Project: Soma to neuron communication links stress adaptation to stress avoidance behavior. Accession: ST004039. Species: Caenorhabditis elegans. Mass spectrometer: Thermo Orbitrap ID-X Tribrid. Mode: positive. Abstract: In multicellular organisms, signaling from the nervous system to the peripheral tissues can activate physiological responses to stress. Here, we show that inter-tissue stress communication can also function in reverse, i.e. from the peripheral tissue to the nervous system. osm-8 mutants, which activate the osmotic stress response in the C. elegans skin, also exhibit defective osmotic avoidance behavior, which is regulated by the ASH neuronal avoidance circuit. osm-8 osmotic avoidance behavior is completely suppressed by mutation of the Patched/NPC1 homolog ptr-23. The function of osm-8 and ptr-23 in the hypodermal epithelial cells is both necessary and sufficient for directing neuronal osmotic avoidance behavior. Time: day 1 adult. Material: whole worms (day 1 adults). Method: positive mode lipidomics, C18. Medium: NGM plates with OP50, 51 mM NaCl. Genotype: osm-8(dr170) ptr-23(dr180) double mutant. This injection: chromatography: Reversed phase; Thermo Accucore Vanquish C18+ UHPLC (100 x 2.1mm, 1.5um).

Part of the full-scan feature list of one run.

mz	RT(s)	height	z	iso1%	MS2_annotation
688.587	973	2.8e6	1	46
665.511	973	2.0e6	1	45
731.606	974	2.5e6	1	50	C41H84N2O6P+
772.585	976	4.4e6	1	50	C43H83NO8P+
818.671	977	1.8e6	1	46	C46H92NO10+
835.689	979	8.0e6	1	54	C46H96N2O8P+
605.584	980	4.7e6	1	39
828.647	980	4.2e6	1	54
679.431	980	2.2e6	1	47
744.590	982	2.5e7	1	49	C42H83NO7P+
718.574	983	2.1e7	1	45	C40H81NO7P+
802.631	983	1.2e7	1	53	C45H89NO8P+
774.637	983	6.0e6	1	46	PC O-36:1, C44H88NO7P [M+H]+
728.639	990	1.2e7	1	47
756.590	990	3.7e6	1	50
700.608	991	2.0e7	1	47	C41H82NO7+
741.635	991	4.1e6	1	45
705.564	991	2.5e6	1	45
760.585	991	2.5e6	1	48	PE 37:1, C42H82NO8P [M+H]+
770.686	991	2.3e6	1	51
775.668	993	4.3e6	1	50	C44H91N2O6P [M+H]+
558.509	993	3.4e6	1	38	C33H68NO5+
730.574	994	1.2e8	1	46
1460.141	994	9.7e6	1	92
610.577	994	8.1e6	1	45	C38H76NO4+
592.566	994	3.8e6	1	38
817.679	996	1.4e7	1	52	C46H94N2O7P+
752.556	996	1.9e6	1	50
525.488	997	5.8e6	1	36	C33H65O4+
542.514	997	3.7e6	1	38	C33H68NO4+
570.545	997	3.2e6	1	37
624.556	997	2.7e6	1	45	DG 35:2, C38H70O5 [M+NH4]+
583.541	997	1.9e6	1	34
758.221	997	1.8e6	1	70
642.603	1000	1.2e7	1	44	C39H80NO5+
787.668	1002	9.6e6	1	50
758.605	1003	2.5e6	1	52	C43H85NO7P+
760.585	1006	5.9e6	1	45	PE 37:1, C42H82NO8P [M+H]+
756.590	1006	3.3e6	1	47	C43H82NO7P [M+H]+
732.590	1008	8.9e7	1	44
800.661	1008	6.1e6	1	54	C46H90NO9+
1464.172	1008	5.4e6	1	103
817.679	1009	5.3e7	1	49
816.647	1009	3.5e6	1	53	C46H90NO8P [M+H]+
790.631	1009	2.3e6	1	46
786.601	1014	2.4e6	1	47	C44H85NO8P+
832.687	1017	5.6e6	1	53	C47H93NO10 [M+H]+
718.574	1018	1.8e6	1	46	C40H80NO7P [M+H]+
572.525	1020	6.4e6	1	39	C34H70NO5+
758.605	1020	6.0e6	1	47	C43H85NO7P+
600.556	1020	4.5e6	1	40
849.705	1020	2.7e6	1	55	C47H98N2O8P+
1127.016	1020	2.1e6	-	-
638.572	1021	3.1e6	1	46	DG 36:2, C39H72O5 [M+NH4]+
1059.647	1025	4.5e6	1	73
801.684	1026	1.9e6	1	54
774.600	1029	5.2e6	1	50	C43H85NO8P+
744.590	1031	1.3e7	1	48	C42H82NO7P [M+H]+
814.676	1031	4.0e6	1	56	C47H92NO9+
594.582	1031	3.7e6	1	40
720.590	1031	2.0e6	1	53	C40H83NO7P+
624.592	1032	4.7e7	1	44	C39H77NO4 [M+H]+
606.582	1032	1.9e7	1	45
831.695	1032	5.0e6	1	55
646.574	1032	3.0e6	1	44
669.650	1032	1.8e6	1	46
742.655	1034	2.5e7	1	49	C44H88NO7+
770.686	1034	1.1e7	1	51
747.611	1034	2.4e6	1	51
783.682	1034	2.4e6	1	51
812.734	1034	1.8e6	1	51
656.619	1038	3.4e6	1	44	C40H82NO5+
801.684	1040	7.5e6	1	52
784.739	1040	2.1e6	1	51
719.616	1040	1.9e6	1	52
740.676	1040	1.8e6	1	46
742.692	1041	9.8e6	1	51	C45H92NO6+
697.634	1041	8.0e6	1	50	C43H85O6+
714.661	1041	3.6e6	1	49	C43H88NO6+
755.687	1041	2.8e6	1	46
794.608	1041	2.0e6	1	56
814.676	1043	1.8e7	1	50	C47H92NO9+
774.600	1043	2.4e6	1	47	C43H85NO8P+
746.606	1044	8.8e6	1	47	C42H85NO7P+
744.590	1044	5.2e6	1	44	C42H83NO7P+
831.694	1046	1.1e7	1	53
800.616	1049	2.5e6	1	53	C45H87NO8P+
846.702	1050	2.1e6	1	51	C48H95NO10 [M+H]+
863.721	1053	2.0e6	1	52	C48H100N2O8P+
746.605	1055	7.6e6	1	46	C42H84NO7P [M+H]+
638.608	1055	2.1e6	1	46	C40H80NO4+
670.634	1060	2.2e6	-	-
728.640	1061	2.8e6	1	48	C43H86NO7+
756.671	1061	2.7e6	1	52
788.616	1063	3.4e6	1	49	PE 39:1, C44H86NO8P [M+H]+
828.692	1063	3.2e6	1	56
758.605	1063	2.7e6	1	47
608.597	1066	1.6e7	1	44	C39H78NO3+
590.587	1066	3.9e6	1	41	C39H76NO2+
630.579	1066	1.9e6	1	41	C39H77NNaO3+
638.608	1067	1.5e7	1	43
620.597	1067	5.6e6	1	41
652.587	1069	2.1e6	1	41	DG 37:2, C40H74O5 [M+NH4]+
670.634	1072	1.3e7	1	47	C41H83NO5 [M+H]+
598.577	1073	7.7e6	1	41
553.519	1073	6.8e6	1	39
570.545	1073	6.0e6	1	39	C35H72NO4+
828.692	1073	4.6e6	1	51	C48H94NO9+
788.616	1073	2.9e6	1	53	PE 39:1, C44H86NO8P [M+H]+
640.624	1073	2.7e6	1	46
611.572	1073	2.6e6	1	40
815.700	1073	1.9e6	1	59	SM 42:1;O2, C47H95N2O6P [M+H]+
575.501	1073	1.9e6	1	39
436.342	1076	1.8e6	-	-	C26H46NO4+
845.710	1078	5.4e6	1	58
808.624	1082	4.6e6	1	56
652.624	1085	9.6e6	1	46	C41H81NO4 [M+H]+
634.613	1085	3.3e6	1	43	C41H79NO3 [M+H]+
706.598	1085	1.9e6	1	53	C43H80NO6+
744.592	1088	1.6e7	1	55
772.623	1088	6.3e6	1	57
749.548	1088	2.0e6	1	59
610.613	1090	3.4e6	1	40	C39H79NO3 [M+H]+
798.718	1090	3.2e6	1	55
770.686	1092	7.0e6	1	51
802.632	1092	2.5e6	1	53	PE 40:1, C45H88NO8P [M+H]+
668.582	1092	2.3e6	1	49
647.458	1095	1.3e8	1	46
739.728	1096	3.4e6	1	46
753.744	1096	1.8e6	1	55
652.623	1098	3.6e7	1	45	C41H81NO4 [M+H]+
634.613	1098	1.2e7	1	45	C41H79NO3 [M+H]+
622.613	1098	4.1e6	1	42	C40H80NO3+
674.605	1098	3.2e6	1	47
697.681	1098	2.1e6	1	46
770.723	1099	2.2e6	1	58
684.650	1101	3.8e6	1	47	C42H85NO5 [M+H]+
842.707	1102	2.5e6	1	53	C49H96NO9+
720.613	1102	2.0e6	1	49
814.670	1113	9.4e6	1	59
694.598	1114	9.0e6	1	48	C42H76O6 [M+NH4]+
666.639	1114	6.1e6	1	47	C42H84NO4+
722.629	1114	3.0e6	1	51
648.629	1114	2.0e6	1	51	C42H82NO3+
756.671	1116	3.9e6	1	50	C45H90NO7+
784.702	1116	3.1e6	1	53
666.639	1124	9.5e6	1	46
648.629	1124	2.8e6	1	51	C42H81NO3 [M+H]+
636.629	1125	6.4e6	1	47	C41H82NO3+
698.665	1128	3.2e6	1	49
708.613	1130	5.6e6	1	49	C43H82NO6+
736.645	1130	2.8e6	1	50
598.577	1133	4.2e6	1	40
626.608	1133	4.2e6	1	42
581.550	1133	3.6e6	1	38
668.655	1133	2.2e6	1	44
680.655	1139	3.7e6	1	48	C43H85NO4 [M+H]+
962.723	1140	2.9e6	1	70	TG 60:15, C63H92O6 [M+NH4]+
825.687	1142	1.8e6	1	62
780.628	1143	7.9e6	1	60
722.629	1143	2.9e6	1	50	C44H80O6 [M+NH4]+
696.613	1145	2.8e6	1	44	C42H82NO6+
734.629	1145	2.4e6	1	52	TG 42:3, C45H80O6 [M+NH4]+
638.645	1145	2.0e6	1	44	C41H83NO3 [M+H]+
680.655	1148	5.4e6	1	48	C43H85NO4 [M+H]+
748.644	1159	5.5e6	1	47	TG 43:3, C46H82O6 [M+NH4]+
776.676	1159	2.1e6	1	53
714.639	1160	4.5e6	1	54	C46H84NO4+
742.671	1160	2.5e6	1	55
694.670	1162	3.0e6	1	51	C44H88NO4+
722.629	1163	2.9e6	1	52	C44H84NO6+
900.707	1165	3.0e6	1	76
812.655	1166	8.0e7	1	58
840.686	1166	2.0e7	1	62
882.733	1166	4.6e6	1	64
817.610	1166	4.1e6	1	63
853.681	1166	3.8e6	1	57
795.628	1166	3.8e6	1	59
838.670	1166	2.5e6	1	66
748.644	1174	3.9e6	1	51	C46H86NO6+
736.645	1175	4.6e6	1	50
888.707	1175	1.8e6	1	60	C57H94NO6+
724.645	1177	2.5e6	1	47	TG 41:1, C44H82O6 [M+NH4]+
690.639	1177	1.9e6	1	48	C44H84NO4+
800.676	1177	1.8e6	1	58	C50H90NO6+
940.739	1181	3.6e6	1	72	TG 58:12, C61H94O6 [M+NH4]+
676.660	1181	2.7e6	1	50	C44H86NO3+
704.691	1181	1.8e6	1	53
762.660	1184	2.1e7	1	50	TG 44:3, C47H84O6 [M+NH4]+
790.692	1184	6.2e6	1	53
832.739	1184	1.8e6	1	63
902.723	1186	5.2e6	1	70	TG 55:10, C58H92O6 [M+NH4]+
788.676	1189	3.1e6	1	52	TG 46:4, C49H86O6 [M+NH4]+
678.639	1189	2.2e6	1	47	C43H84NO4+
750.660	1192	1.0e7	1	53
778.689	1192	3.3e6	1	55
826.691	1194	2.2e6	1	56	C52H88O6 [M+NH4]+
916.738	1195	2.8e6	1	68
852.707	1197	3.6e6	1	69	TG 51:7, C54H90O6 [M+NH4]+
928.738	1198	1.3e7	1	70	TG 57:11, C60H94O6 [M+NH4]+
802.691	1198	5.6e6	1	55	TG 47:4, C50H88O6 [M+NH4]+
878.722	1198	5.0e6	1	63
814.691	1198	3.8e6	1	58	TG 48:5, C51H88O6 [M+NH4]+
742.670	1198	3.1e6	1	54	C48H88NO4+
956.770	1198	2.6e6	1	69
666.639	1198	2.4e6	1	48
738.660	1200	2.5e6	1	51
692.655	1201	1.4e7	1	48	C44H86NO4+
764.676	1201	1.0e7	1	54
762.733	1201	5.3e6	1	51
720.686	1201	4.9e6	1	54
776.749	1201	2.6e6	1	51
675.628	1201	2.0e6	1	46	C44H83O4+
664.660	1201	1.7e6	1	49	C43H86NO3+
942.754	1204	1.2e7	1	71	TG 58:11, C61H96O6 [M+NH4]+
840.707	1204	4.8e6	1	60	TG 50:6, C53H90O6 [M+NH4]+
970.785	1204	2.1e6	1	79
776.676	1206	2.4e7	1	57	TG 45:3, C48H86O6 [M+NH4]+
866.723	1206	4.9e6	1	64	TG 52:7, C55H92O6 [M+NH4]+
892.738	1206	4.6e6	1	66	TG 54:8, C57H94O6 [M+NH4]+
916.738	1206	4.4e6	1	65
846.754	1206	2.7e6	1	60
904.738	1207	8.6e6	1	67	C58H98NO6+
748.754	1207	6.1e6	1	55
762.769	1207	3.4e6	1	59
661.649	1207	2.2e6	1	47
707.710	1207	2.0e6	-	-
678.675	1209	7.2e6	1	51	C44H88NO3+
752.676	1209	4.8e6	1	52	C46H90NO6+
718.671	1209	1.7e6	1	56
854.722	1210	8.3e6	1	61	TG 51:6, C54H92O6 [M+NH4]+
828.707	1210	5.3e6	1	56	TG 49:5, C52H90O6 [M+NH4]+
790.691	1212	5.6e7	1	54	TG 46:3, C49H88O6 [M+NH4]+
818.723	1212	1.1e7	1	57
918.754	1212	6.1e6	1	69
860.770	1212	4.6e6	1	58	TG 51:3, C54H98O6 [M+NH4]+
704.691	1212	4.5e6	1	51	C46H90NO3+
774.769	1212	2.4e6	1	64
816.707	1215	1.4e7	1	58	TG 48:4, C51H90O6 [M+NH4]+
930.754	1215	7.7e6	1	67	TG 57:10, C60H96O6 [M+NH4]+
944.770	1215	5.9e6	1	62	TG 58:10, C61H98O6 [M+NH4]+
680.655	1218	9.7e6	1	49	C43H86NO4+
750.733	1218	5.6e6	1	60
663.628	1218	4.1e6	1	45
708.687	1218	4.0e6	1	55
706.671	1218	3.2e6	1	50
778.691	1219	2.5e7	1	55	C48H92NO6+
880.738	1219	1.5e7	1	65	TG 53:7, C56H94O6 [M+NH4]+
848.770	1219	3.3e6	1	54
807.727	1219	2.9e6	1	34
830.723	1221	1.8e7	1	62	TG 49:4, C52H92O6 [M+NH4]+
842.723	1221	1.1e7	1	62	TG 50:5, C53H92O6 [M+NH4]+
956.770	1221	7.7e6	1	69	TG 59:11, C62H98O6 [M+NH4]+
935.788	1221	2.0e6	1	40
906.754	1222	2.2e7	1	65	TG 55:8, C58H96O6 [M+NH4]+
694.670	1224	2.5e7	1	49
764.749	1224	1.3e7	1	55
766.691	1224	8.9e6	1	56	C47H92NO6+
722.702	1224	8.7e6	1	52
778.764	1224	7.2e6	1	56
677.644	1224	6.7e6	1	50	C44H85O4+
735.697	1224	2.0e6	1	59	C46H91N2O4+
868.738	1226	3.1e7	1	57
792.707	1226	2.9e7	1	56
720.686	1226	7.7e6	1	48	C46H90NO4+
932.769	1226	7.5e6	1	68	TG 57:9, C60H98O6 [M+NH4]+
762.769	1226	4.0e6	1	56
692.691	1226	3.9e6	1	51
863.789	1226	1.9e6	-	-
996.835	1226	1.7e6	1	73
804.707	1227	6.4e7	1	56	TG 47:3, C50H90O6 [M+NH4]+
920.769	1227	1.8e7	1	64	TG 56:8, C59H98O6 [M+NH4]+
856.738	1227	1.4e7	1	63	TG 51:5, C54H94O6 [M+NH4]+
874.785	1227	7.3e6	1	63
790.765	1227	3.8e6	1	57
748.718	1227	1.9e6	1	59
882.754	1230	3.2e7	1	68	TG 53:6, C56H96O6 [M+NH4]+
780.707	1230	1.6e7	1	53
706.707	1230	7.1e6	1	55	C46H92NO3+
776.785	1230	6.9e6	1	58
946.785	1230	5.1e6	1	73
958.785	1230	2.8e6	1	72	TG 59:10, C62H100O6 [M+NH4]+
952.833	1230	2.6e6	1	59
734.738	1230	2.4e6	1	56
754.691	1230	2.1e6	1	61	TG 43:0, C46H88O6 [M+NH4]+
790.801	1232	4.5e6	1	60
818.722	1233	8.5e7	1	55
894.754	1233	2.2e7	1	66
888.801	1233	1.0e7	1	65
844.738	1235	3.9e7	1	58	TG 50:4, C53H94O6 [M+NH4]+
914.816	1235	3.5e6	1	68
768.707	1236	4.1e6	-	-
978.848	1236	2.2e6	1	79
806.723	1238	6.7e7	1	56
908.769	1238	3.9e7	1	66	TG 55:7, C58H98O6 [M+NH4]+
876.801	1238	1.0e7	1	59
937.803	1238	3.0e6	-	-
992.863	1238	1.9e6	1	77
858.754	1239	4.2e7	1	61	TG 51:4, C54H96O6 [M+NH4]+
870.754	1239	2.9e7	1	62
934.785	1239	1.2e7	1	63	TG 57:8, C60H100O6 [M+NH4]+
708.686	1239	1.0e7	1	53
778.764	1239	7.8e6	1	57
928.832	1239	4.1e6	1	63	C59H110NO6+
736.718	1239	3.5e6	1	51
691.659	1239	3.5e6	1	51
940.833	1239	2.7e6	1	62
922.785	1241	2.2e7	1	69
782.723	1241	5.3e6	1	49
954.848	1241	4.0e6	1	67
950.816	1241	2.6e6	1	58
820.738	1242	6.3e7	1	53	TG 48:2, C51H94O6 [M+NH4]+
884.769	1242	3.1e7	1	64
794.723	1242	3.0e7	1	59
896.769	1242	2.7e7	1	66
890.816	1242	1.0e7	1	62
722.702	1242	9.5e6	1	52
792.780	1242	6.2e6	1	63
864.801	1242	5.2e6	1	69
806.796	1242	4.0e6	1	57
750.733	1242	2.9e6	1	50
948.801	1242	2.5e6	1	69	C61H106NO6+
960.801	1242	2.1e6	1	64	C62H106NO6+
966.848	1242	1.9e6	1	86
832.738	1244	9.2e7	1	57	TG 49:3, C52H94O6 [M+NH4]+
902.817	1244	1.2e7	1	72	C57H108NO6+
968.863	1244	3.3e6	1	62
980.863	1244	2.6e6	1	69
790.801	1244	2.0e6	1	52
720.722	1244	1.8e6	1	52
705.675	1244	1.8e6	1	50	C46H89O4+
910.785	1245	2.2e7	1	64	TG 55:6, C58H100O6 [M+NH4]+
916.832	1245	1.8e7	1	72
808.738	1247	5.6e7	1	54
878.816	1247	1.1e7	1	59
846.754	1248	1.3e8	1	58
892.832	1248	8.4e6	1	67
872.769	1250	7.7e7	1	60
942.848	1250	8.0e6	1	68
898.785	1252	1.9e7	1	66	TG 54:5, C57H100O6 [M+NH4]+
936.800	1252	1.4e7	1	68	TG 57:7, C60H102O6 [M+NH4]+
956.864	1252	8.6e6	1	73
834.754	1253	1.9e8	1	54	TG 49:2, C52H96O6 [M+NH4]+
886.785	1253	7.6e7	1	63	TG 53:4, C56H100O6 [M+NH4]+
904.832	1253	2.8e7	1	67	C57H110NO6+
970.879	1253	6.9e6	1	79
796.739	1253	6.2e6	1	64	TG 46:0, C49H94O6 [M+NH4]+
918.847	1255	2.7e7	1	67
912.801	1255	2.0e7	1	64	TG 55:5, C58H102O6 [M+NH4]+
982.879	1255	3.0e6	1	66
848.769	1256	1.3e8	1	58	TG 50:2, C53H98O6 [M+NH4]+
924.799	1256	9.7e6	1	64
811.757	1256	2.6e6	1	26
736.718	1256	1.9e6	1	65
829.798	1258	4.0e7	1	57
822.754	1258	3.2e7	1	55	TG 48:1, C51H96O6 [M+NH4]+
899.876	1258	7.1e6	-	-
938.815	1258	3.3e6	1	72	TG 57:6, C60H104O6 [M+NH4]+
858.832	1258	2.9e6	-	-
860.769	1259	2.0e8	1	58	TG 51:3, C54H98O6 [M+NH4]+
944.864	1259	3.1e7	1	69
930.848	1259	2.5e7	1	70
708.686	1259	3.3e6	1	54
836.769	1261	4.6e7	1	59	TG 49:1, C52H98O6 [M+NH4]+
906.845	1261	1.1e7	1	58
874.785	1262	1.7e8	1	62
900.801	1262	3.9e7	1	63
958.879	1262	2.5e7	1	66
920.863	1262	8.8e6	1	60
926.816	1264	6.5e6	1	70	C59H108NO6+
984.895	1264	3.9e6	1	77
914.816	1265	3.1e7	1	69	TG 55:4, C58H104O6 [M+NH4]+
932.863	1265	2.7e7	1	68	C59H114NO6+
862.785	1267	1.6e8	1	58
946.879	1267	3.1e7	1	68
940.832	1267	6.1e6	1	65	TG 57:5, C60H106O6 [M+NH4]+
824.770	1267	5.0e6	1	55
998.910	1267	2.6e6	1	85
876.801	1268	1.3e8	1	59
888.801	1270	1.3e8	1	61	TG 53:3, C56H102O6 [M+NH4]+
850.785	1270	3.6e7	1	60
972.895	1271	2.5e7	1	70
902.816	1273	1.4e8	1	63	TG 54:3, C57H104O6 [M+NH4]+
934.876	1273	8.5e6	1	64
864.801	1275	3.0e7	1	61	TG 51:1, C54H102O6 [M+NH4]+
986.910	1275	2.0e7	1	73
928.832	1275	2.0e7	1	61	TG 56:4, C59H106O6 [M+NH4]+
948.892	1275	7.6e6	-	-
839.789	1275	2.3e6	1	29
916.832	1276	8.0e7	1	63	TG 55:3, C58H106O6 [M+NH4]+
942.848	1276	9.6e6	1	64	TG 57:4, C60H108O6 [M+NH4]+
954.848	1276	2.1e6	1	76	TG 58:5, C61H108O6 [M+NH4]+
890.817	1278	1.4e8	1	63
960.895	1278	2.4e7	1	73
974.910	1278	2.3e7	1	72
853.805	1278	2.7e6	1	31
904.832	1279	8.1e7	1	65	TG 54:2, C57H106O6 [M+NH4]+
988.925	1279	1.1e7	1	68
878.817	1281	4.0e7	1	60
949.898	1281	6.0e6	1	34
